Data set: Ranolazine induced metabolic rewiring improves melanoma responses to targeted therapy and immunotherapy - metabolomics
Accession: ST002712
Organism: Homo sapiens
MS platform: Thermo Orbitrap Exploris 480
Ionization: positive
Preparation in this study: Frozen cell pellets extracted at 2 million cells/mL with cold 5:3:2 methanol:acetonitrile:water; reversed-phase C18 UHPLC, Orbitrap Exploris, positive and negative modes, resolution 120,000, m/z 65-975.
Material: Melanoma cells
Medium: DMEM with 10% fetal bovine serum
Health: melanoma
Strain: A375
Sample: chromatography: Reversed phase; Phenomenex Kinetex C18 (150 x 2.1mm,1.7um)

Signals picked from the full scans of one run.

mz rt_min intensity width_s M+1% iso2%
362.226 2.09 7.0e4 4 - -
388.394 2.09 4.9e4 2 - -
407.756 2.09 8.5e5 18 - -
191.164 2.09 5.0e5 2 - -
130.533 2.09 4.4e5 27 - -
223.988 2.09 3.7e5 18 - -
420.764 2.09 3.3e5 19 - -
118.528 2.09 3.3e5 22 - -
770.570 2.09 3.2e5 10 - -
90.008 2.09 3.2e5 2 - -
399.764 2.09 2.9e5 7 48 -
524.335 2.09 2.8e5 3 29 -
255.159 2.09 1.4e5 2 - -
431.756 2.09 1.3e5 9 - -
91.505 2.09 1.1e5 7 - -
89.008 2.09 1.1e5 9 - -
116.071 2.09 9.4e4 11 - -
367.336 2.09 8.2e4 5 - -
109.524 2.09 7.8e4 11 - -
115.112 2.09 7.7e4 1 - -
234.132 2.09 7.0e4 8 - -
173.117 2.09 5.6e4 2 - -
223.064 2.10 6.5e5 1 - -
409.162 2.10 5.5e5 2 26 -
466.222 2.10 3.3e5 1 33 -
352.291 2.10 3.2e5 8 - -
99.014 2.10 1.9e5 2 - -
267.123 2.10 1.6e5 2 - -
241.567 2.10 1.3e5 2 - -
430.222 2.10 1.3e5 2 - -
788.046 2.10 1.2e5 4 - -
183.021 2.10 9.5e4 6 - -
224.063 2.10 9.2e4 1 - -
187.126 2.10 9.0e4 8 - -
105.520 2.10 8.2e4 8 - -
279.232 2.10 5.5e4 6 - -
259.154 2.10 5.3e4 3 - -
724.440 2.10 1.0e5 4 - -
786.539 2.10 1.0e5 6 - -
221.053 2.10 6.1e4 1 - -
